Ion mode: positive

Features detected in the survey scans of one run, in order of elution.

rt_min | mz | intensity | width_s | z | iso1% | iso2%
6.48 | 482.585 | 7.4e4 | 3 | 1 | 10 | -
6.48 | 439.798 | 6.2e4 | 3 | - | - | -
6.48 | 420.288 | 6.0e4 | 3 | 1 | 21 | -
6.48 | 875.583 | 4.9e4 | 2 | 1 | 44 | 12
6.48 | 417.238 | 3.8e4 | 4 | 1 | 19 | -
6.48 | 456.219 | 3.7e4 | 4 | - | - | -
6.48 | 364.263 | 3.1e4 | 3 | 1 | 17 | -
6.48 | 521.330 | 2.3e4 | 4 | 2 | 49 | -
6.48 | 474.231 | 2.1e4 | 4 | - | - | -
6.48 | 736.915 | 2.1e4 | 3 | 2 | 71 | -
6.48 | 897.553 | 1.5e4 | 3 | 1 | 51 | 25
6.48 | 460.500 | 1.5e4 | 3 | - | - | -
6.48 | 870.488 | 1.4e4 | 3 | 1 | 42 | -
6.48 | 449.785 | 1.3e4 | 3 | 2 | 88 | -
6.48 | 395.257 | 1.3e4 | 3 | 1 | 23 | -
6.48 | 476.748 | 1.3e4 | 4 | - | - | -
6.48 | 694.889 | 1.2e4 | 3 | 2 | 71 | -
6.48 | 482.758 | 1.2e4 | 2 | - | - | -
6.48 | 442.540 | 1.1e4 | 2 | - | - | -
6.48 | 440.999 | 1.0e4 | 2 | - | - | -
6.48 | 852.476 | 7.7e3 | 3 | - | - | -
6.48 | 931.500 | 7.4e3 | 3 | 1 | 54 | 67
6.49 | 479.302 | 4.3e4 | 3 | 2 | 43 | -
6.49 | 230.641 | 1.6e4 | 3 | - | - | -
6.49 | 494.219 | 1.2e4 | 4 | 1 | 34 | 42
6.49 | 471.328 | 8.5e3 | 4 | - | - | -
6.49 | 260.661 | 8.9e4 | 3 | 2 | 23 | -
6.49 | 506.275 | 1.1e4 | 5 | - | - | -
6.49 | 959.679 | 9.3e3 | 2 | 1 | 48 | -
6.49 | 257.600 | 9.0e3 | 6 | - | - | -
6.49 | 961.691 | 8.5e3 | 2 | 1 | 41 | -
6.50 | 478.294 | 7.9e4 | 3 | 2 | 45 | -
6.50 | 480.744 | 6.5e4 | 2 | - | - | -
6.50 | 520.322 | 4.2e4 | 3 | 2 | 42 | -
6.50 | 480.853 | 3.6e4 | 2 | 1 | 44 | -
6.50 | 522.250 | 1.8e4 | 3 | - | - | -
6.50 | 251.658 | 1.1e4 | 3 | - | - | -
6.50 | 470.309 | 1.0e4 | 3 | - | - | -
6.50 | 247.633 | 8.5e3 | 4 | 2 | 25 | -
6.50 | 566.317 | 7.5e3 | 4 | 1 | 22 | -
6.50 | 470.303 | 9.7e3 | 3 | 2 | 70 | -
6.51 | 321.212 | 1.3e4 | 2 | - | - | -
6.51 | 280.096 | 8.3e3 | 1 | - | - | -
6.52 | 564.299 | 2.5e4 | 3 | - | - | -
6.52 | 443.251 | 1.2e4 | 3 | - | - | -
6.52 | 548.375 | 1.5e4 | 3 | 1 | 25 | -
6.52 | 184.072 | 9.9e3 | 5 | - | - | -
6.52 | 267.645 | 8.1e3 | 2 | - | - | -
6.52 | 594.353 | 7.5e3 | 2 | - | - | -
6.53 | 303.231 | 2.5e4 | 3 | - | - | -
6.53 | 572.368 | 2.4e4 | 3 | 1 | 28 | -
6.55 | 272.666 | 2.3e4 | 4 | 2 | 40 | -
6.55 | 406.274 | 1.7e4 | 4 | 1 | 18 | -
6.55 | 629.313 | 1.2e4 | 5 | 1 | 27 | -
6.55 | 522.467 | 9.6e3 | 2 | - | - | -
6.55 | 281.158 | 6.5e4 | 4 | 2 | 20 | -
6.55 | 522.883 | 1.8e4 | 2 | 1 | 37 | -
6.55 | 289.658 | 1.2e4 | 5 | 2 | 31 | -
6.56 | 361.233 | 1.4e4 | 31 | - | - | -
6.56 | 468.309 | 9.5e3 | 4 | 1 | 20 | -
6.56 | 399.176 | 8.4e3 | 3 | - | - | -
6.56 | 314.643 | 7.6e3 | 5 | 2 | 39 | -
6.56 | 104.106 | 1.0e5 | 12 | - | - | -
6.56 | 411.093 | 8.3e3 | 3 | 1 | 32 | 24
6.57 | 581.305 | 8.7e3 | 3 | - | - | -
6.57 | 97.990 | 1.8e4 | 31 | - | - | -
6.58 | 274.656 | 4.0e4 | 5 | 2 | 24 | -
6.58 | 594.307 | 7.8e3 | 4 | 1 | 35 | -
6.59 | 532.342 | 5.3e4 | 5 | 1 | 24 | -
6.59 | 510.585 | 1.1e4 | 3 | - | - | -
6.60 | 524.297 | 2.7e4 | 4 | - | - | -
6.60 | 81.520 | 1.6e4 | 32 | - | - | -
6.62 | 482.235 | 8.0e3 | 4 | - | - | -
6.62 | 486.294 | 7.0e4 | 4 | 1 | 17 | -
6.62 | 464.532 | 5.4e4 | 4 | 1 | 7 | -
6.62 | 459.219 | 5.3e4 | 4 | 1 | 17 | -
6.62 | 251.636 | 5.2e4 | 3 | 2 | 27 | -
6.62 | 502.262 | 3.3e4 | 4 | 1 | 21 | -
6.62 | 343.223 | 1.9e4 | 3 | 1 | 22 | -
6.62 | 464.703 | 1.3e4 | 3 | - | - | -
6.62 | 292.301 | 1.0e4 | 3 | 1 | 23 | -
6.62 | 243.644 | 8.2e3 | 4 | 1 | 26 | -
6.63 | 358.367 | 9.8e3 | 3 | 1 | 26 | -
6.63 | 315.641 | 8.4e3 | 4 | 2 | 34 | -
6.63 | 508.607 | 4.1e4 | 3 | 1 | 7 | -
6.63 | 532.382 | 3.1e4 | 2 | 1 | 24 | -
6.63 | 592.328 | 1.6e4 | 3 | 1 | 31 | -
6.63 | 272.659 | 1.5e4 | 4 | 2 | 32 | -
6.63 | 528.340 | 1.5e4 | 4 | - | - | -
6.63 | 265.676 | 1.1e4 | 3 | 2 | 46 | -
6.63 | 505.321 | 1.1e4 | 3 | 2 | 59 | -
6.63 | 525.301 | 8.3e3 | 6 | - | - | -
6.64 | 273.667 | 1.2e5 | 3 | 2 | 25 | -
6.64 | 506.360 | 9.1e4 | 3 | 1 | 22 | -
6.64 | 570.353 | 8.4e4 | 3 | 1 | 25 | 4
6.64 | 548.610 | 9.8e3 | 2 | - | - | -
6.64 | 632.321 | 7.5e3 | 3 | 1 | 32 | -
6.65 | 293.662 | 5.7e4 | 3 | 2 | 28 | -
6.66 | 468.309 | 4.3e4 | 3 | 1 | 19 | -
6.67 | 375.250 | 1.2e5 | 3 | 1 | 18 | 2
6.67 | 736.481 | 7.6e3 | 4 | 1 | 35 | -
6.67 | 353.264 | 8.9e3 | 3 | - | - | -
6.68 | 594.307 | 3.3e4 | 3 | 1 | 25 | 6
6.68 | 283.657 | 1.7e4 | 4 | 2 | 30 | -
6.68 | 316.631 | 1.3e4 | 3 | 2 | 32 | -
6.68 | 529.328 | 1.2e4 | 2 | 2 | 59 | -
6.68 | 492.345 | 1.1e4 | 3 | - | - | -
6.68 | 275.664 | 9.4e3 | 2 | - | - | -
6.68 | 510.585 | 7.9e4 | 3 | 1 | 9 | -
6.68 | 510.766 | 2.0e4 | 2 | - | - | -
6.68 | 473.263 | 1.4e4 | 4 | - | - | -
6.68 | 611.297 | 9.0e3 | 3 | 1 | 37 | -
6.69 | 280.157 | 9.2e3 | 3 | - | - | -
6.70 | 692.456 | 8.1e3 | 4 | 1 | 35 | -
6.70 | 433.331 | 8.1e3 | 3 | 1 | 28 | -
6.71 | 283.223 | 9.3e4 | 3 | 1 | 13 | -
6.71 | 251.632 | 6.5e4 | 4 | 2 | 23 | -
6.71 | 371.273 | 3.8e4 | 2 | 1 | 19 | -
6.71 | 305.269 | 2.7e4 | 3 | 1 | 17 | 11
6.71 | 349.295 | 2.0e4 | 3 | - | - | -
6.71 | 350.325 | 1.6e4 | 3 | 1 | 23 | -
6.72 | 486.294 | 9.0e4 | 4 | 1 | 18 | -
6.72 | 459.219 | 6.3e4 | 4 | 1 | 17 | 4
6.72 | 292.301 | 1.3e4 | 5 | 1 | 21 | -
6.72 | 464.531 | 7.2e4 | 4 | 1 | 8 | -
6.72 | 502.260 | 4.0e4 | 4 | 1 | 18 | -
6.72 | 464.703 | 2.1e4 | 3 | - | - | -
6.72 | 482.234 | 9.9e3 | 5 | - | - | -
6.73 | 228.233 | 4.6e4 | 3 | 1 | 14 | -
6.73 | 483.285 | 9.7e3 | 3 | 2 | 51 | -
6.73 | 243.644 | 9.2e3 | 5 | 1 | 24 | -
6.73 | 245.635 | 2.4e4 | 5 | 2 | 27 | -
6.73 | 452.530 | 1.7e4 | 3 | - | - | -
6.73 | 447.217 | 1.1e4 | 5 | 1 | 20 | -
6.74 | 528.340 | 1.5e4 | 3 | - | - | -
6.74 | 516.343 | 8.0e3 | 4 | 1 | 22 | -
6.74 | 506.360 | 8.7e4 | 4 | 1 | 23 | -
6.74 | 474.293 | 2.4e4 | 5 | 1 | 30 | -
6.74 | 272.659 | 1.2e4 | 5 | 2 | 34 | -
6.74 | 490.261 | 1.1e4 | 3 | - | - | -
6.75 | 494.359 | 4.4e4 | 4 | 1 | 23 | -
6.75 | 266.658 | 7.8e3 | 4 | 2 | 33 | -
6.76 | 143.995 | 8.1e3 | 31 | - | - | -
6.77 | 125.986 | 7.0e4 | 31 | - | - | -
6.78 | 142.976 | 1.5e4 | 30 | - | - | -
6.79 | 349.272 | 4.2e4 | 4 | 1 | 20 | -
6.79 | 546.399 | 7.7e3 | 5 | 1 | 27 | -
6.80 | 490.331 | 8.6e4 | 3 | 1 | 22 | 3
6.80 | 158.026 | 2.4e4 | 31 | - | - | -
6.80 | 394.270 | 1.8e4 | 3 | 1 | 22 | -
6.80 | 512.308 | 7.7e3 | 3 | 1 | 19 | -
6.80 | 372.284 | 7.6e3 | 3 | - | - | -
6.81 | 536.370 | 3.9e4 | 4 | - | - | -
6.81 | 532.382 | 3.6e4 | 18 | 1 | 24 | 29
6.81 | 247.241 | 1.8e4 | 3 | 1 | 19 | -
6.81 | 346.258 | 1.8e4 | 3 | 1 | 28 | -
6.81 | 362.236 | 1.4e4 | 3 | - | - | -
6.81 | 537.365 | 1.1e4 | 2 | - | - | -
6.81 | 345.240 | 8.7e3 | 5 | - | - | -
6.82 | 265.253 | 6.9e4 | 3 | - | - | -
6.82 | 339.219 | 4.8e4 | 3 | 1 | 16 | -
6.82 | 380.247 | 4.0e4 | 3 | 1 | 18 | -
6.82 | 357.229 | 1.8e4 | 3 | - | - | -
6.82 | 364.268 | 1.7e4 | 3 | 1 | 31 | 18
6.82 | 639.487 | 1.5e4 | 2 | 1 | 37 | -
6.82 | 321.209 | 1.5e4 | 3 | - | - | -
6.82 | 558.350 | 1.3e4 | 4 | - | - | -
6.82 | 283.261 | 1.3e4 | 3 | - | - | -
6.82 | 190.627 | 1.2e4 | 3 | 2 | 26 | -
6.82 | 398.217 | 1.2e4 | 3 | - | - | -
6.82 | 323.254 | 1.0e4 | 3 | - | - | -
6.84 | 360.361 | 7.6e3 | 3 | 1 | 29 | -
6.85 | 449.273 | 3.3e4 | 7 | 1 | 22 | 4
6.85 | 507.267 | 1.5e4 | 7 | 1 | 29 | -
6.85 | 474.293 | 4.7e4 | 3 | 1 | 20 | -
6.85 | 245.635 | 3.4e4 | 3 | 2 | 22 | -
6.85 | 452.530 | 3.4e4 | 3 | 1 | 5 | -
6.85 | 428.372 | 3.0e4 | 3 | 1 | 27 | -
6.85 | 313.273 | 2.2e4 | 7 | 1 | 19 | -
6.85 | 447.218 | 1.7e4 | 3 | 1 | 18 | -
6.85 | 280.300 | 8.2e3 | 4 | 1 | 24 | -
6.85 | 501.353 | 7.8e3 | 3 | - | - | -
6.86 | 490.260 | 1.6e4 | 2 | - | - | -
6.86 | 262.120 | 1.1e4 | 4 | 2 | 25 | -
6.86 | 574.389 | 9.3e3 | 3 | 1 | 32 | -
6.86 | 324.288 | 2.5e4 | 3 | 1 | 20 | -
6.86 | 370.271 | 2.3e4 | 3 | - | - | -
6.86 | 523.234 | 1.4e4 | 7 | 1 | 22 | -
6.87 | 496.372 | 3.0e4 | 3 | 1 | 21 | -
6.87 | 371.265 | 1.8e4 | 17 | - | - | -
6.87 | 348.287 | 1.3e4 | 3 | - | - | -
6.87 | 516.341 | 1.3e4 | 3 | 1 | 28 | -
6.87 | 494.359 | 6.3e4 | 3 | 1 | 22 | -
6.88 | 266.658 | 8.7e3 | 3 | - | - | -
6.88 | 482.323 | 9.2e4 | 3 | 1 | 19 | 3
6.88 | 504.307 | 1.6e4 | 3 | - | - | -
6.89 | 341.303 | 6.2e4 | 3 | 1 | 19 | -
6.89 | 260.638 | 1.3e4 | 3 | 2 | 41 | -
6.90 | 454.387 | 7.7e3 | 3 | - | - | -
6.90 | 562.326 | 1.8e4 | 3 | 1 | 25 | 11
